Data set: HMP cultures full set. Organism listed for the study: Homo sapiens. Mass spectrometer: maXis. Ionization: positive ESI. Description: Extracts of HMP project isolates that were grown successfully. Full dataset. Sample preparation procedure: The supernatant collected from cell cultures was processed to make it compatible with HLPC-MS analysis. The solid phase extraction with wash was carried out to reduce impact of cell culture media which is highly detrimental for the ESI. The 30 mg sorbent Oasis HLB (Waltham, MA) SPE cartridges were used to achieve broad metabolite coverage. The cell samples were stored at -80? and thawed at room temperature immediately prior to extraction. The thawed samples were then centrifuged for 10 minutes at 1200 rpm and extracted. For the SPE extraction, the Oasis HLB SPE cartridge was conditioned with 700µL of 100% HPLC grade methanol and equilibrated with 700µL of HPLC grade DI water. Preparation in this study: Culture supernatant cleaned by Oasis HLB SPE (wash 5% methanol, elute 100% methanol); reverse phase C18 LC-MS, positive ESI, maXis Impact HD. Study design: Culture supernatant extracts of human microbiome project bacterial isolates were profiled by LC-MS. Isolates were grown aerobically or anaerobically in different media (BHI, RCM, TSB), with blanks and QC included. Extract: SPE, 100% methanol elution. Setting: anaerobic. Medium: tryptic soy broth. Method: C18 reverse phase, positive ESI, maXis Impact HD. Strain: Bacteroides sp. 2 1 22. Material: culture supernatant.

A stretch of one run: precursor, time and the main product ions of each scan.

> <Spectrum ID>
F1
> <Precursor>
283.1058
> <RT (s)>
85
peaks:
(79.0588 110)
(84.0432 179)
(84.0800 295)
(86.0940 375)
(116.0737 153)
(120.0944 93)
(126.0568 106)
(128.1061 123)
(133.0397 93)
(136.0735 93)
(139.0365 96)
(139.0550 103)
(143.1176 96)
(153.1678 90)
(156.0718 93)
(166.0621 166)
(171.1144 93)
(183.1411 100)
(195.1075 93)
(199.1128 136)
(201.1319 100)
(213.1272 120)
(225.1674 93)
(240.1491 126)
(254.1891 86)
(257.1118 93)
(280.1858 110)
(283.1099 999)

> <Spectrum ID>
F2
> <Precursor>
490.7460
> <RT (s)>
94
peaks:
(84.0811 38)
(86.0966 24)
(110.0711 90)
(116.0712 102)
(120.0802 88)
(129.1020 105)
(130.0617 19)
(158.0978 19)
(176.1196 27)
(177.1208 17)
(217.1353 64)
(218.1384 22)
(231.1150 33)
(235.1206 32)
(244.1311 95)
(245.1277 81)
(261.1251 42)
(289.1560 36)
(315.0598 31)
(341.1809 70)
(342.1880 34)
(360.6889 999)
(361.1900 486)
(361.6953 70)
(362.1879 23)
(465.1837 52)
(488.2570 56)
(488.3143 33)

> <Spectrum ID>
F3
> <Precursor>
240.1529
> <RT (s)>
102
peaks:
(84.0827 225)
(86.0935 313)
(87.0990 88)
(95.0591 162)
(102.0492 74)
(110.0710 999)
(111.0524 74)
(116.0690 170)
(117.0723 100)
(125.1130 100)
(133.0643 133)
(143.0566 77)
(153.1010 77)
(154.0898 85)
(156.0835 181)
(157.1311 88)
(164.0801 77)
(166.0640 490)
(186.0965 118)
(199.1793 133)
(201.1271 81)
(207.1589 100)
(210.0963 114)
(223.1556 254)
(234.1187 159)
(234.9855 136)
(235.1175 306)
(236.1263 88)

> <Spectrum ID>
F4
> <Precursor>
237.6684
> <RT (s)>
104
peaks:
(84.0826 244)
(86.0950 999)
(102.0563 119)
(110.0717 354)
(112.0699 58)
(116.0676 86)
(120.0849 58)
(125.0738 64)
(127.0852 83)
(129.0693 55)
(129.1019 573)
(134.0760 61)
(138.0655 116)
(139.0952 61)
(141.1009 66)
(147.1113 58)
(151.0181 58)
(157.0799 64)
(164.9862 64)
(169.1332 61)
(177.0874 102)
(177.1114 97)
(188.0686 83)
(197.1113 61)
(210.0896 83)
(211.1002 72)
(234.1240 58)
(235.1253 64)

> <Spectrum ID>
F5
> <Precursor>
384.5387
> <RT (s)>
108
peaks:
(93.0445 201)
(102.0590 262)
(110.0710 999)
(111.0752 144)
(120.0824 188)
(129.0951 172)
(136.0777 217)
(137.0594 140)
(155.0946 466)
(181.0947 294)
(183.1585 185)
(186.1233 326)
(217.1152 399)
(244.1321 201)
(244.1652 172)
(249.0997 255)
(259.1393 335)
(266.1258 137)
(286.1771 175)
(296.1592 287)
(300.1446 144)
(310.2053 153)
(314.1675 390)
(315.1523 664)
(363.1803 674)
(363.6829 297)
(364.1751 153)
(378.8674 220)

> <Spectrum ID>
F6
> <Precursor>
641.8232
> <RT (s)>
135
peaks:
(110.0714 208)
(148.0882 44)
(155.0939 81)
(166.0616 120)
(196.0878 47)
(207.1250 70)
(217.1192 381)
(235.1203 158)
(241.1131 111)
(249.1003 53)
(252.0817 78)
(266.1249 133)
(269.1075 344)
(270.1118 59)
(294.1226 52)
(302.1498 54)
(314.1727 999)
(315.1748 130)
(363.1773 126)
(380.1722 65)
(391.1793 46)
(397.1673 218)
(398.1688 58)
(485.2419 140)
(485.7433 107)
(533.7682 118)
(534.2681 69)
(641.8230 555)

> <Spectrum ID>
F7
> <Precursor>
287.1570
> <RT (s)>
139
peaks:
(86.0961 23)
(98.0583 18)
(110.0667 23)
(111.0898 17)
(112.0853 155)
(113.0699 78)
(115.0843 20)
(116.0687 999)
(117.0730 64)
(120.0789 160)
(127.0844 132)
(139.0929 16)
(140.0806 28)
(142.0960 342)
(151.0967 13)
(152.0798 18)
(154.0966 24)
(155.0784 58)
(156.0927 58)
(157.1065 65)
(169.1061 165)
(186.1325 227)
(187.1345 16)
(197.1018 62)
(214.1270 737)
(215.1287 57)
(217.1311 30)
(274.1494 14)

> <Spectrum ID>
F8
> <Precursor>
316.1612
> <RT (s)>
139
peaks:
(84.0428 286)
(84.0795 277)
(86.0951 122)
(104.0516 194)
(112.0843 172)
(115.0850 80)
(116.0699 120)
(120.0789 401)
(129.1000 487)
(130.0483 322)
(141.0999 99)
(147.0739 161)
(183.1211 186)
(188.0915 170)
(195.0744 115)
(200.1471 175)
(202.0897 78)
(213.0839 174)
(227.1034 142)
(229.1517 325)
(240.1313 190)
(241.1289 70)
(244.1255 96)
(255.1082 124)
(272.1306 999)
(273.1326 117)
(292.1581 64)
(304.1621 63)

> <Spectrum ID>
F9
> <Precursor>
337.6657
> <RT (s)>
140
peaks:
(84.0404 109)
(84.0767 34)
(86.0928 54)
(110.0670 42)
(115.0824 43)
(120.0764 84)
(129.0960 27)
(130.0450 157)
(136.0688 134)
(143.1121 846)
(144.1148 47)
(147.0709 218)
(148.0708 16)
(156.0734 17)
(166.0893 14)
(171.1053 159)
(172.1087 20)
(178.0545 15)
(198.1127 16)
(227.0927 117)
(233.1192 189)
(234.1210 21)
(244.1194 999)
(245.1215 96)
(261.1132 170)
(262.1160 33)
(268.1535 47)
(330.1639 18)

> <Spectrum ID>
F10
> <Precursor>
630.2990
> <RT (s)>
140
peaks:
(84.0402 13)
(84.0777 38)
(120.0757 65)
(129.0967 170)
(130.0446 60)
(139.0803 14)
(147.0702 146)
(186.1199 16)
(217.1133 12)
(222.1153 30)
(227.0940 40)
(240.1254 71)
(241.1250 26)
(244.1196 563)
(245.1214 71)
(258.1500 18)
(304.1533 25)
(309.1796 25)
(314.1577 14)
(337.1727 13)
(359.1942 22)
(369.1768 46)
(387.1869 40)
(391.1825 67)
(392.1864 14)
(484.2343 24)
(627.3436 21)
(630.2991 999)

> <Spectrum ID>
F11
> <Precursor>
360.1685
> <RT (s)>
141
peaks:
(84.0755 79)
(86.0904 130)
(104.0459 31)
(110.0643 35)
(116.0625 377)
(117.0659 27)
(120.0723 485)
(121.0760 37)
(129.0944 63)
(171.0997 28)
(189.1124 36)
(211.1313 28)
(213.1090 342)
(214.1117 38)
(217.1191 999)
(218.1221 97)
(219.1326 32)
(229.1408 61)
(230.1268 29)
(244.1489 41)
(245.1129 664)
(246.1164 87)
(247.0950 249)
(248.0946 29)
(263.1215 269)
(264.1239 31)
(302.1047 51)
(360.1678 247)

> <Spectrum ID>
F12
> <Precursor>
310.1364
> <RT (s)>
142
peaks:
(84.0361 113)
(84.0731 215)
(86.0887 54)
(104.0430 931)
(106.0391 41)
(116.0592 71)
(120.0690 303)
(121.0722 40)
(129.0905 159)
(130.0392 128)
(130.0735 110)
(147.0654 52)
(147.0997 180)
(199.0974 67)
(203.0988 35)
(206.0816 72)
(212.1204 48)
(217.1130 205)
(218.1160 48)
(226.1340 84)
(229.0782 35)
(244.1425 999)
(245.1085 118)
(245.1297 107)
(251.0981 160)
(279.0901 189)
(286.1383 62)
(300.1410 48)

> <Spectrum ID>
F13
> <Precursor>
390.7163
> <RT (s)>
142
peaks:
(84.0364 38)
(84.0728 498)
(86.0881 119)
(101.0971 40)
(110.0611 44)
(115.0755 48)
(116.0592 42)
(120.0700 49)
(129.0904 148)
(130.0367 97)
(147.0626 251)
(155.1408 35)
(169.1185 60)
(181.1181 61)
(183.1319 192)
(197.1107 57)
(197.1466 70)
(200.1575 35)
(211.1252 118)
(227.0832 93)
(228.1488 32)
(244.1069 999)
(245.1104 107)
(310.1830 46)
(313.2329 34)
(323.2158 56)
(341.2231 149)
(373.1469 57)

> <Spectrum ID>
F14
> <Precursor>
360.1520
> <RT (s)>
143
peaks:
(86.0859 26)
(104.0402 167)
(116.0563 44)
(120.0667 53)
(132.0858 15)
(173.0905 12)
(181.0760 28)
(201.0824 105)
(202.0845 11)
(213.0984 74)
(217.1079 117)
(218.1096 17)
(219.1216 11)
(229.0734 126)
(229.1278 999)
(230.0751 14)
(230.1311 98)
(245.0996 87)
(246.1051 12)
(263.1078 23)
(312.1560 16)
(342.1448 17)
(343.1286 11)
(360.1523 349)

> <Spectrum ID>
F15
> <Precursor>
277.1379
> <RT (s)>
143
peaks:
(84.0344 251)
(84.0703 341)
(86.0859 999)
(87.0890 79)
(98.0496 63)
(101.0952 66)
(110.0591 147)
(116.0569 69)
(120.0659 206)
(129.0847 83)
(130.0343 424)
(136.0600 122)
(137.0564 55)
(147.0599 102)
(166.0679 91)
(169.1134 118)
(170.0355 58)
(181.1097 100)
(183.1277 224)
(190.1156 79)
(197.1078 115)
(197.1439 184)
(211.1193 490)
(212.1239 72)
(215.1155 94)
(227.0762 184)
(244.0992 270)
(249.1277 82)

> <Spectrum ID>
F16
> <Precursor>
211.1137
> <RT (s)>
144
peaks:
(86.0840 146)
(87.0857 7)
(97.0489 5)
(98.0457 41)
(99.0482 5)
(109.0592 5)
(113.0557 5)
(114.0751 38)
(127.0673 7)
(137.0524 12)
(138.1077 75)
(153.0437 32)
(154.0515 155)
(155.0552 21)
(155.1321 39)
(156.1394 6)
(166.0991 9)
(167.1289 9)
(183.1238 117)
(184.1245 13)
(194.0908 12)
(211.1138 999)

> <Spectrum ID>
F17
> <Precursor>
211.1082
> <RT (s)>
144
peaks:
(86.0815 133)
(87.0835 6)
(98.0430 53)
(114.0712 28)
(127.0632 8)
(138.1038 46)
(153.0396 13)
(154.0476 106)
(155.0506 9)
(155.1274 43)
(183.1180 106)
(184.1213 8)
(194.0867 10)
(211.1084 999)

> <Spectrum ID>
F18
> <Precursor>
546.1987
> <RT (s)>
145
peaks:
(86.0818 30)
(116.0502 212)
(119.0279 22)
(120.0603 24)
(136.0522 306)
(137.0554 22)
(143.0933 135)
(155.0549 20)
(171.0843 63)
(215.1024 122)
(233.0889 524)
(234.0914 71)
(261.0791 763)
(262.0826 123)
(268.1199 172)
(272.1134 30)
(279.0865 113)
(280.0896 26)
(376.1227 999)
(377.1259 212)
(378.1311 24)
(385.1761 32)
(403.1654 51)
(427.1828 36)
(431.1557 73)
(475.1732 22)
(511.1905 21)
(546.1996 44)

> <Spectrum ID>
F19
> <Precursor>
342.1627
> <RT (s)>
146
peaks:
(86.0770 124)
(183.1085 75)
(199.1360 43)
(211.0972 109)
(212.0999 10)
(227.1248 24)
(229.1038 999)
(230.1064 104)
(231.1147 14)
(342.1627 212)

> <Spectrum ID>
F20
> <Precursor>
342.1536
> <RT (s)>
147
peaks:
(86.0746 263)
(87.0778 11)
(110.0441 18)
(116.0416 18)
(120.0512 12)
(132.0681 18)
(183.1041 119)
(184.1098 15)
(185.1196 12)
(199.1315 93)
(211.0900 118)
(212.0922 12)
(227.1181 55)
(229.0980 999)
(230.1008 107)
(231.1109 33)
(323.0895 11)
(342.1528 204)

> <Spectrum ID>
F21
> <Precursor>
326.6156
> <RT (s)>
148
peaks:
(84.0205 60)
(86.0724 328)
(87.0755 17)
(101.0432 22)
(102.0259 17)
(115.0555 33)
(116.0384 23)
(128.0714 48)
(130.0136 123)
(147.0360 201)
(169.0872 233)
(170.0899 22)
(183.0974 24)
(185.1142 412)
(186.1176 51)
(191.0926 38)
(197.0741 167)
(198.0723 24)
(211.0866 41)
(213.1012 174)
(214.1040 20)
(226.0568 23)
(227.0400 151)
(244.0621 999)
(245.0643 93)
(294.0997 16)
(310.1277 149)
(311.1298 21)

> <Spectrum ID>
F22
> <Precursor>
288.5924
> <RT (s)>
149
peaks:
(83.0352 28)
(86.0702 300)
(93.0168 21)
(95.0313 25)
(110.0380 999)
(111.0405 54)
(116.0355 868)
(117.0381 45)
(138.0244 43)
(161.0612 49)
(178.0806 197)
(179.0831 18)
(181.0541 10)
(183.0946 33)
(206.0666 33)
(211.0799 27)
(217.0861 12)
(223.0884 425)
(224.0905 53)
(234.0536 11)
(251.0749 548)
(252.0776 65)

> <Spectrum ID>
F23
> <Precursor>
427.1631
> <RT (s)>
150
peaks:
(86.0704 203)
(116.0359 103)
(120.0430 49)
(128.0657 29)
(129.0631 24)
(136.0346 64)
(139.0804 22)
(167.0663 22)
(169.0783 25)
(171.0987 37)
(183.0963 30)
(185.1091 101)
(195.0545 60)
(197.0691 32)
(199.0841 113)
(211.0799 47)
(213.0592 25)
(213.0964 61)
(215.0738 999)
(216.0764 78)
(229.0850 92)
(233.0613 27)
(261.0449 27)
(263.0589 67)
(310.1181 24)
(312.1327 36)
(328.1252 49)
(425.1512 31)

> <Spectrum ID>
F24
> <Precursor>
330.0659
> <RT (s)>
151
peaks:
(84.0171 129)
(86.0681 151)
(102.0215 129)
(116.0330 176)
(120.0415 378)
(121.0452 54)
(130.0067 151)
(136.0308 52)
(141.0560 90)
(143.0704 400)
(148.0116 239)
(169.0414 172)
(169.0805 71)
(171.0563 217)
(174.0715 45)
(185.1040 54)
(194.0614 82)
(197.0621 45)
(215.0692 61)
(217.0622 599)
(218.0652 53)
(227.0268 139)
(229.0800 104)
(245.0347 999)
(246.0389 76)
(268.0769 409)
(269.0760 82)
(316.0638 76)

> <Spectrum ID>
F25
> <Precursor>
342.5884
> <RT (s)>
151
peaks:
(86.0683 890)
(112.0498 80)
(116.0318 152)
(120.0420 83)
(127.0446 62)
(133.0168 107)
(142.0510 185)
(142.0753 82)
(155.0304 72)
(169.0532 106)
(183.0900 140)
(185.1043 397)
(186.0757 82)
(199.1153 212)
(211.0751 103)
(213.0181 270)
(213.0903 208)
(214.0609 230)
(215.0676 227)
(227.1008 92)
(229.0803 999)
(230.0387 285)
(230.0836 122)
(231.0537 79)
(231.0942 139)
(243.0547 551)
(244.0554 76)
(245.1060 82)

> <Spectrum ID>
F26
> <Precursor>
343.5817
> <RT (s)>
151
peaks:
(86.0659 130)
(112.0470 161)
(115.0464 27)
(120.0379 109)
(127.0417 126)
(142.0475 355)
(154.0436 34)
(155.0273 95)
(156.0402 176)
(157.0525 66)
(169.0489 208)
(183.0841 66)
(185.1003 73)
(186.0694 163)
(197.0335 93)
(199.1103 44)
(213.0107 33)
(213.0859 35)
(214.0546 400)
(215.0601 44)
(216.0579 32)
(217.0575 72)
(229.0739 999)
(230.0302 32)
(230.0759 101)
(231.0841 25)
(243.0485 75)
(311.0734 102)

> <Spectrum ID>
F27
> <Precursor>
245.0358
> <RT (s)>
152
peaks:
(83.0344 6)
(86.0635 10)
(98.0211 35)
(103.0144 24)
(104.0097 6)
(105.0293 15)
(106.0323 7)
(120.0351 428)
(121.0378 40)
(126.0296 10)
(130.9997 20)
(132.0009 7)
(137.0196 23)
(146.0419 8)
(148.0162 28)
(153.0069 42)
(154.0153 492)
(155.0139 38)
(157.9749 7)
(172.0465 55)
(173.0484 10)
(189.0676 11)
(199.0528 6)
(200.0345 8)
(217.0504 137)
(218.0545 15)
(228.0174 15)
(245.0358 999)

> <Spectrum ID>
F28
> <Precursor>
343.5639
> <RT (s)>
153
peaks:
(86.0622 96)
(110.0269 35)
(112.0410 176)
(116.0234 102)
(120.0327 128)
(127.0341 136)
(132.0481 37)
(139.0323 38)
(142.0400 359)
(154.0365 27)
(155.0181 93)
(156.0310 142)
(157.0445 72)
(164.0144 28)
(169.0402 216)
(183.0756 51)
(185.0913 79)
(186.0591 152)
(186.0933 23)
(187.0568 23)
(197.0229 70)
(214.0424 398)
(217.0450 70)
(229.0623 999)
(230.0654 88)
(252.9872 29)
(294.0424 39)
(311.0563 81)

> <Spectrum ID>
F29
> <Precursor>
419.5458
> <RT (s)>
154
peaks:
(86.0592 50)
(116.0198 33)
(120.0287 83)
(127.0317 79)
(133.0039 79)
(138.0675 20)
(155.0145 229)
(183.0704 112)
(184.0717 16)
(211.0526 25)
(212.9954 129)
(217.0409 228)
(218.0427 36)
(230.0144 999)
(231.0169 105)
(240.0670 29)
(245.0228 130)
(246.0273 20)
(252.0254 94)
(268.0499 18)
(302.0202 19)
(337.0784 358)
(338.0819 77)
(342.0326 18)
(365.0616 290)
(366.0631 55)
(399.0312 125)
(400.0329 26)

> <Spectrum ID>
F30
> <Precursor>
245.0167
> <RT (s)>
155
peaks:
(91.0130 12)
(93.0281 7)
(98.0151 105)
(99.0193 7)
(103.0062 20)
(120.0257 535)
(121.0282 42)
(125.0137 18)
(126.0216 12)
(130.9895 16)
(137.0080 10)
(148.0071 8)
(152.9959 38)
(154.0031 340)
(155.0048 30)
(170.0198 8)
(172.0328 49)
(173.0365 7)
(189.0531 6)
(199.0346 7)
(217.0339 87)
(218.0386 15)
(245.0170 999)

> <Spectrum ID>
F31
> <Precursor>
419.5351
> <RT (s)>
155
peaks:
(86.0567 75)
(116.0170 48)
(120.0260 66)
(127.0288 105)
(133.0000 57)
(155.0108 232)
(183.0662 123)
(185.0806 24)
(187.9832 15)
(205.0054 21)
(212.9907 139)
(213.9918 24)
(217.0358 240)
(218.0383 29)
(230.0090 999)
(231.0096 78)
(240.0635 54)
(245.0166 126)
(246.0171 23)
(252.0197 107)
(302.0117 24)
(337.0703 346)
(338.0729 59)
(342.0268 22)
(365.0519 279)
(366.0560 68)
(399.0198 104)
(400.0260 33)

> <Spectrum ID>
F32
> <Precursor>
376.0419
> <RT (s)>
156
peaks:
(86.0545 24)
(103.0040 11)
(120.0227 222)
(121.0252 17)
(132.0380 16)
(183.0611 12)
(217.0287 185)
(218.0314 23)
(229.0444 999)
(230.0466 104)
(231.0493 11)
(245.0103 177)
(246.0127 25)
(263.0125 13)
(376.0418 299)

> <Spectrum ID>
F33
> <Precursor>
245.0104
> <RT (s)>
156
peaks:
(86.0553 7)
(91.0098 5)
(93.0222 6)
(98.0122 106)
(103.0048 26)
(105.0186 5)
(120.0226 540)
(121.0261 31)
(125.0102 13)
(126.0169 13)
(130.9882 11)
(137.0006 6)
(148.0040 9)
(152.9917 37)
(153.9993 349)
(155.0020 19)
(170.0154 6)
(172.0303 53)
(173.0319 5)
(189.0531 8)
(197.0311 6)
(199.0277 8)
(217.0282 97)
(218.0327 18)
(245.0103 999)

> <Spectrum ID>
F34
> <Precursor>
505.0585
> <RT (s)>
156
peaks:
(86.0549 108)
(110.0181 14)
(116.0150 40)
(118.9931 17)
(120.0209 25)
(136.0102 180)
(137.0123 26)
(183.0605 22)
(213.0218 11)
(215.0370 22)
(226.0104 16)
(229.0442 999)
(230.0025 50)
(230.0470 107)
(231.0496 13)
(244.0122 12)
(249.0402 88)
(250.0433 20)
(277.0224 48)
(342.0731 16)

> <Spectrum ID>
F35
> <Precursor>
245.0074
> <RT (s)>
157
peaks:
(92.0117 23)
(98.0099 106)
(99.0157 14)
(103.0049 24)
(111.9622 17)
(111.9753 21)
(114.9981 21)
(116.0126 24)
(120.0213 539)
(121.0241 50)
(125.9710 16)
(126.0218 23)
(138.0040 13)
(147.0043 26)
(150.0082 16)
(152.9890 109)
(153.9970 255)
(155.0013 28)
(157.0083 15)
(171.0070 14)
(172.0265 51)
(197.0326 16)
(198.0964 15)
(200.0054 14)
(217.0262 85)
(219.0445 13)
(220.2811 14)
(245.0074 999)

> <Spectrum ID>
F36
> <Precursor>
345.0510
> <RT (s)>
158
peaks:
(83.0185 39)
(86.0538 277)
(92.9993 32)
(95.0124 30)
(110.0168 999)
(111.0200 52)
(116.0135 484)
(137.9986 54)
(165.9786 93)
(178.0461 319)
(179.0490 41)
(183.0582 38)
(206.0273 37)
(211.0410 40)
(217.0438 45)
(223.0454 439)
(224.0476 40)
(229.0418 444)
(230.0452 57)
(233.0247 35)
(234.0083 78)
(251.0266 769)
(252.0284 96)
(261.0058 33)
(279.0071 27)
(319.0543 25)
(324.0688 24)
(330.0283 26)

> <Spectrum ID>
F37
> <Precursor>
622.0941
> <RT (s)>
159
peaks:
(116.0273 158)
(120.0362 196)
(127.0391 59)
(136.0252 381)
(137.0279 39)
(155.0236 104)
(183.0825 33)
(217.0535 570)
(218.0571 78)
(229.0712 154)
(233.0428 26)
(235.0576 150)
(236.0618 22)
(245.0384 585)
(246.0408 86)
(263.0419 243)
(264.0460 30)
(286.0699 40)
(360.0590 999)
(361.0622 256)
(362.0645 28)
(383.0875 124)
(479.0885 60)
(480.0928 26)
(507.0715 102)
(508.0740 33)
(523.0600 73)
(622.0913 65)

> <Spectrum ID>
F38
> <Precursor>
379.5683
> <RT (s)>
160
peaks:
(84.0128 191)
(86.0646 308)
(102.0172 482)
(116.0274 169)
(118.0426 961)
(120.0363 503)
(141.0496 194)
(143.0653 685)
(147.0237 115)
(169.0366 233)
(169.0728 159)
(171.0499 358)
(183.0469 237)
(185.0975 107)
(199.0343 241)
(217.0526 999)
(227.0189 602)
(229.0359 328)
(229.0711 168)
(244.0424 212)
(245.0379 870)
(246.0424 107)
(247.0367 110)
(268.0671 560)
(326.0495 251)
(342.0564 121)
(344.0551 591)
(345.0626 148)

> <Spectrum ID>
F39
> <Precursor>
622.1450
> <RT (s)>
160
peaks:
(86.0713 59)
(110.0390 38)
(116.0373 183)
(120.0466 213)
(127.0499 132)
(136.0368 312)
(155.0370 225)
(183.0967 62)
(217.0714 559)
(218.0750 53)
(229.0889 340)
(235.0781 155)
(245.0591 628)
(246.0611 97)
(263.0636 189)
(264.0675 31)
(286.0936 95)
(326.1148 30)
(337.1273 31)
(360.0885 999)
(361.0929 206)
(362.0934 39)
(383.1202 295)
(479.1260 54)
(507.1167 97)
(508.1176 33)
(523.1071 79)
(622.1498 76)

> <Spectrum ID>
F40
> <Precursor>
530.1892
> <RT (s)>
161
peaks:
(86.0787 14)
(120.0560 52)
(127.0606 155)
(155.0499 188)
(156.0518 14)
(183.1122 11)
(217.0894 14)
(229.1084 999)
(230.1113 123)
(231.1135 12)
(245.0787 15)
(274.0991 37)
(284.0819 25)
(302.0889 112)
(303.0917 19)
(376.1470 79)
(377.1478 16)
(399.1213 39)
(442.1760 11)
(512.1794 11)
(530.1888 153)

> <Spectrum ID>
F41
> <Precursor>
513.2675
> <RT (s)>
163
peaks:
(84.0410 70)
(86.0930 46)
(98.0560 33)
(101.0674 42)
(120.0761 161)
(126.0499 54)
(148.0555 23)
(167.1115 30)
(171.1430 292)
(172.1460 36)
(195.1056 67)
(199.1369 166)
(209.0836 28)
(217.1256 132)
(227.0942 55)
(245.1046 999)
(246.1077 119)
(292.1550 53)
(318.1701 33)
(342.1682 105)
(343.1715 21)
(355.1494 22)
(358.1995 21)
(427.2543 34)
(455.2486 120)
(456.2496 30)
(472.2737 47)
(486.2526 33)

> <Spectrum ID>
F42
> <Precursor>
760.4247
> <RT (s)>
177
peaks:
(130.0514 36)
(147.0760 79)
(180.1024 348)
(181.1020 59)
(182.1183 113)
(183.1496 48)
(194.1176 125)
(196.1700 57)
(217.1322 41)
(227.1014 49)
(229.1542 96)
(237.1972 95)
(244.1298 999)
(245.1287 130)
(265.1905 303)
(266.1939 47)
(293.1857 444)
(294.1880 87)
(321.1817 118)
(326.2092 40)
(344.1835 60)
(418.2350 100)
(434.2375 42)
(517.3021 254)
(518.3081 123)
(527.2840 52)
(588.3039 39)
(760.4305 85)

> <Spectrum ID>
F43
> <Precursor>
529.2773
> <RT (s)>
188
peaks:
(86.0965 26)
(116.0707 103)
(120.0831 36)
(127.0852 21)
(130.0665 24)
(144.0856 21)
(160.0511 199)
(178.0621 183)
(179.0591 24)
(183.1513 28)
(188.0450 160)
(194.1186 26)
(206.0577 159)
(207.0598 25)
(215.1380 64)
(217.0682 30)
(227.1184 29)
(229.1561 999)
(230.1584 159)
(245.1584 21)
(255.1133 50)
(272.1659 24)
(273.1348 483)
(274.1366 70)
(301.1261 79)
(302.1410 37)
(399.2007 26)
(526.3167 23)

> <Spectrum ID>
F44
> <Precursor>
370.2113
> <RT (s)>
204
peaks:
(86.0956 81)
(132.1030 37)
(133.0359 27)
(152.0475 22)
(160.0504 453)
(161.0488 42)
(173.0802 21)
(178.0614 459)
(179.0672 37)
(183.1521 121)
(184.1509 34)
(188.0464 253)
(189.0506 26)
(205.0741 34)
(206.0558 285)
(207.0636 26)
(211.1410 53)
(217.0739 39)
(226.0931 25)
(229.1560 561)
(230.1587 62)
(242.1346 43)
(269.1665 25)
(273.1353 999)
(274.1346 89)
(285.0649 29)
(301.1288 522)
(302.1355 65)

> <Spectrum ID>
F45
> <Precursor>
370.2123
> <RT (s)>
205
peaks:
(86.0965 82)
(116.0727 16)
(118.0458 14)
(132.0548 15)
(132.1008 27)
(160.0496 204)
(161.0541 43)
(176.0135 14)
(178.0616 249)
(183.1510 113)
(184.1521 23)
(186.1028 16)
(188.0441 141)
(189.0487 24)
(206.0570 119)
(207.0600 31)
(211.1440 118)
(212.1470 19)
(217.0696 19)
(229.1555 772)
(230.1553 111)
(231.1599 17)
(255.1246 25)
(273.1357 999)
(274.1371 111)
(297.1773 19)
(301.1307 764)
(302.1350 146)

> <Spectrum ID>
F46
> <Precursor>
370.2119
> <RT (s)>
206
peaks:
(86.0960 166)
(132.0994 40)
(133.0411 16)
(160.0507 225)
(161.0548 20)
(178.0616 247)
(179.0626 23)
(183.1469 197)
(186.1008 28)
(188.0462 146)
(204.0304 17)
(205.0710 36)
(206.0567 284)
(207.0565 32)
(211.1434 98)
(212.1585 33)
(217.0720 29)
(229.1559 831)
(230.1567 80)
(242.1382 42)
(255.1284 20)
(269.1376 16)
(273.1341 999)
(273.2572 17)
(274.1370 89)
(301.1297 902)
(302.1377 130)
(347.0954 17)

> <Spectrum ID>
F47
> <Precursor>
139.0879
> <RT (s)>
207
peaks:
(92.0590 114)
(100.9983 76)
(107.0544 125)
(108.0614 53)
(109.0764 68)
(111.0923 79)
(119.0627 102)
(121.0791 102)
(139.0867 999)

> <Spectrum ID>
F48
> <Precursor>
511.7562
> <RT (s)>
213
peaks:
(107.0858 83)
(129.0537 36)
(135.1104 36)
(143.0015 83)
(152.9841 47)
(161.1302 54)
(170.9959 41)
(175.1495 36)
(185.0173 49)
(203.0268 38)
(219.0150 83)
(261.0264 152)
(271.0534 52)
(279.0392 68)
(280.0671 67)
(290.2344 41)
(293.0185 79)
(335.0317 69)
(463.2943 67)
(481.0856 192)
(491.2400 275)
(491.7415 136)
(492.2439 83)
(500.2444 999)
(500.7478 508)
(501.2477 173)
(502.2340 43)
(511.7529 225)

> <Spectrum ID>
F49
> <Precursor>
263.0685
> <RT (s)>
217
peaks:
(84.9597 100)
(92.0624 126)
(108.0508 48)
(120.0802 183)
(124.0819 144)
(125.0253 87)
(136.0748 105)
(137.0803 70)
(137.1512 122)
(150.8969 70)
(153.0805 105)
(155.0882 131)
(163.1501 148)
(164.1101 109)
(177.0168 65)
(198.0892 70)
(198.9561 113)
(211.0459 79)
(232.1145 175)
(233.1352 83)
(237.1015 92)
(239.0201 52)
(241.1254 183)
(242.1160 153)
(245.1236 74)
(259.1198 83)
(261.1280 113)
(263.0696 999)

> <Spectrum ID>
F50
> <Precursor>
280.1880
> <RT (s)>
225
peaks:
(164.0637 51)
(166.0133 35)
(181.1342 47)
(182.0672 39)
(194.1025 31)
(200.0788 29)
(208.0488 33)
(233.9857 37)
(249.0902 39)
(260.1317 21)
(262.0908 52)
(263.1492 43)
(280.1909 999)

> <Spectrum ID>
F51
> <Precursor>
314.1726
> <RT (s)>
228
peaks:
(102.0090 54)
(102.0518 71)
(112.0741 88)
(116.0721 73)
(121.1050 66)
(139.9956 44)
(142.0669 59)
(151.1078 51)
(180.9789 56)
(181.0466 47)
(188.0680 110)
(199.0970 76)
(234.1379 49)
(253.0856 73)
(267.0999 47)
(268.1781 39)
(270.0810 49)
(270.1592 32)
(271.0374 32)
(275.0357 44)
(276.2107 49)
(283.0535 44)
(296.1636 42)
(307.0687 105)
(310.0275 100)
(314.1699 999)
